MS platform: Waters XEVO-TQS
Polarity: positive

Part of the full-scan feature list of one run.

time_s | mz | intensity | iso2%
545 | 848.550 | 5.8e7 | -
545 | 848.614 | 5.6e7 | -
545 | 116.202 | 5.6e7 | -
545 | 116.138 | 5.5e7 | -
545 | 849.190 | 5.0e7 | -
545 | 804.824 | 5.0e7 | -
545 | 116.266 | 5.0e7 | -
545 | 803.928 | 4.8e7 | -
545 | 658.024 | 4.7e7 | -
545 | 849.254 | 4.6e7 | -
545 | 521.462 | 4.5e7 | -
545 | 701.110 | 4.4e7 | -
545 | 543.423 | 4.2e7 | -
545 | 820.509 | 4.2e7 | -
545 | 820.125 | 4.1e7 | -
545 | 761.482 | 4.0e7 | -
545 | 672.813 | 3.9e7 | -
545 | 628.702 | 3.9e7 | -
545 | 744.389 | 3.9e7 | -
545 | 584.334 | 3.8e7 | -
545 | 628.830 | 3.7e7 | -
545 | 543.295 | 3.6e7 | -
545 | 629.086 | 3.6e7 | -
545 | 543.935 | 3.5e7 | -
545 | 761.546 | 3.5e7 | -
545 | 744.069 | 3.4e7 | -
545 | 715.835 | 3.4e7 | -
545 | 612.312 | 3.4e7 | -
545 | 612.248 | 3.3e7 | -
545 | 744.004 | 3.2e7 | -
545 | 584.078 | 3.2e7 | -
548 | 565.575 | 1.0e8 | -
548 | 565.447 | 1.0e8 | -
548 | 565.511 | 9.7e7 | -
548 | 565.703 | 9.3e7 | -
548 | 565.639 | 9.0e7 | -
548 | 657.576 | 9.0e7 | -
548 | 565.767 | 8.8e7 | -
548 | 565.383 | 8.7e7 | -
548 | 565.255 | 8.5e7 | -
548 | 565.319 | 8.4e7 | -
548 | 655.399 | 8.2e7 | -
548 | 565.895 | 8.1e7 | -
548 | 565.831 | 7.9e7 | -
548 | 565.191 | 7.9e7 | -
548 | 565.959 | 7.8e7 | -
548 | 279.562 | 7.4e7 | -
548 | 565.127 | 7.3e7 | -
548 | 657.704 | 7.3e7 | -
548 | 655.719 | 7.2e7 | -
548 | 69.002 | 6.9e7 | -
548 | 566.087 | 6.7e7 | -
548 | 657.832 | 6.7e7 | -
548 | 68.938 | 6.6e7 | -
548 | 565.063 | 6.6e7 | -
548 | 566.151 | 6.2e7 | -
548 | 848.421 | 6.2e7 | -
548 | 848.101 | 5.9e7 | -
548 | 805.080 | 5.5e7 | -
548 | 848.678 | 5.5e7 | -
548 | 69.322 | 5.5e7 | -
548 | 848.806 | 5.1e7 | -
548 | 805.208 | 4.9e7 | -
548 | 521.526 | 4.6e7 | -
548 | 805.400 | 4.5e7 | -
548 | 672.877 | 4.4e7 | -
548 | 658.984 | 4.4e7 | -
548 | 805.464 | 4.2e7 | -
548 | 820.317 | 4.2e7 | -
548 | 573.514 | 4.1e7 | -
548 | 699.958 | 4.0e7 | -
548 | 629.022 | 4.0e7 | -
548 | 628.894 | 4.0e7 | -
548 | 628.766 | 3.9e7 | -
548 | 115.626 | 3.8e7 | -
548 | 543.551 | 3.8e7 | -
548 | 717.436 | 3.7e7 | -
548 | 788.179 | 3.7e7 | -
548 | 849.510 | 3.5e7 | -
548 | 832.288 | 3.4e7 | -
548 | 821.149 | 3.4e7 | -
548 | 543.871 | 3.3e7 | -
548 | 744.709 | 3.1e7 | -
550 | 69.066 | 7.2e7 | -
550 | 68.810 | 6.8e7 | -
550 | 69.130 | 6.8e7 | -
550 | 68.874 | 6.7e7 | -
550 | 69.194 | 6.2e7 | -
550 | 68.746 | 5.8e7 | -
550 | 69.258 | 5.7e7 | -
550 | 848.998 | 5.1e7 | -
550 | 848.742 | 5.0e7 | -
550 | 521.398 | 4.8e7 | -
550 | 521.334 | 4.7e7 | -
550 | 521.590 | 4.6e7 | -
550 | 849.318 | 4.5e7 | -
550 | 805.336 | 4.5e7 | -
550 | 717.308 | 4.5e7 | -
550 | 700.982 | 4.4e7 | -
550 | 847.973 | 4.4e7 | -
550 | 849.382 | 4.3e7 | -
550 | 701.238 | 4.2e7 | -
550 | 627.933 | 4.1e7 | -
550 | 521.206 | 3.9e7 | -
550 | 521.270 | 3.9e7 | -
550 | 658.344 | 3.7e7 | -
550 | 499.374 | 3.7e7 | -
550 | 521.911 | 3.6e7 | -
550 | 543.359 | 3.6e7 | -
550 | 499.630 | 3.4e7 | -
550 | 819.997 | 3.4e7 | -
550 | 521.142 | 3.3e7 | -
552 | 363.636 | 4.3e7 | -
552 | 671.917 | 4.2e7 | -
554 | 147.903 | 6.0e7 | -
554 | 147.711 | 5.6e7 | -
556 | 171.982 | 8.2e7 | -
556 | 172.110 | 7.9e7 | -
556 | 172.174 | 7.7e7 | -
556 | 171.918 | 7.6e7 | -
556 | 172.046 | 7.6e7 | -
556 | 171.854 | 7.4e7 | -
556 | 172.238 | 7.2e7 | -
556 | 171.790 | 7.0e7 | -
556 | 171.725 | 7.0e7 | -
556 | 171.661 | 6.2e7 | -
556 | 171.597 | 5.8e7 | -
556 | 172.302 | 5.5e7 | -
556 | 172.366 | 4.7e7 | -
556 | 171.533 | 4.5e7 | -
560 | 265.859 | 6.0e7 | -
560 | 265.667 | 5.5e7 | -
560 | 265.731 | 5.3e7 | -
560 | 266.051 | 5.2e7 | -
560 | 265.795 | 5.1e7 | -
560 | 265.923 | 5.0e7 | -
560 | 266.115 | 4.9e7 | -
560 | 266.179 | 4.8e7 | -
560 | 267.844 | 4.7e7 | -
560 | 265.987 | 4.6e7 | -
560 | 267.716 | 4.6e7 | -
560 | 265.603 | 4.5e7 | -
560 | 267.780 | 4.5e7 | -
560 | 268.100 | 4.5e7 | -
560 | 267.908 | 4.4e7 | -
560 | 268.036 | 4.3e7 | -
560 | 267.652 | 4.3e7 | -
560 | 268.164 | 4.2e7 | -
560 | 267.588 | 4.0e7 | -
560 | 265.539 | 4.0e7 | -
560 | 267.972 | 4.0e7 | -
560 | 266.307 | 3.6e7 | -
560 | 266.243 | 3.6e7 | -
560 | 265.475 | 3.5e7 | -
560 | 267.524 | 3.4e7 | -
560 | 268.228 | 3.1e7 | -
560 | 267.460 | 3.0e7 | -
560 | 268.292 | 2.8e7 | -
560 | 265.411 | 2.7e7 | -
560 | 267.396 | 2.7e7 | -
560 | 266.371 | 2.7e7 | -
560 | 268.356 | 2.0e7 | -
562 | 145.661 | 1.1e8 | -
562 | 147.519 | 1.1e8 | -
562 | 145.725 | 1.1e8 | -
562 | 183.124 | 9.8e7 | -
562 | 182.996 | 9.2e7 | -
562 | 182.932 | 8.7e7 | -
562 | 182.740 | 8.2e7 | -
562 | 144.252 | 7.1e7 | -
562 | 166.923 | 6.4e7 | -
562 | 138.873 | 6.4e7 | -
562 | 139.001 | 5.9e7 | -
562 | 167.179 | 5.8e7 | -
562 | 138.937 | 5.6e7 | -
562 | 139.193 | 5.6e7 | -
562 | 147.839 | 5.6e7 | -
562 | 147.583 | 5.5e7 | -
562 | 139.129 | 5.5e7 | -
562 | 139.065 | 5.4e7 | -
562 | 147.775 | 5.3e7 | -
562 | 166.794 | 5.3e7 | -
562 | 148.095 | 5.2e7 | -
562 | 147.647 | 5.2e7 | -
562 | 138.809 | 5.1e7 | -
562 | 148.159 | 5.1e7 | -
562 | 139.257 | 5.0e7 | -
562 | 166.730 | 5.0e7 | -
562 | 138.617 | 4.8e7 | -
562 | 182.484 | 4.6e7 | -
562 | 138.745 | 4.6e7 | -
562 | 138.681 | 4.4e7 | -
562 | 167.371 | 4.1e7 | -
562 | 139.321 | 3.5e7 | -
562 | 138.553 | 3.5e7 | -
562 | 182.420 | 2.7e7 | -
562 | 144.060 | 2.6e7 | -
562 | 179.986 | 2.2e7 | -
562 | 143.996 | 2.0e7 | -
562 | 223.852 | 2.0e7 | -
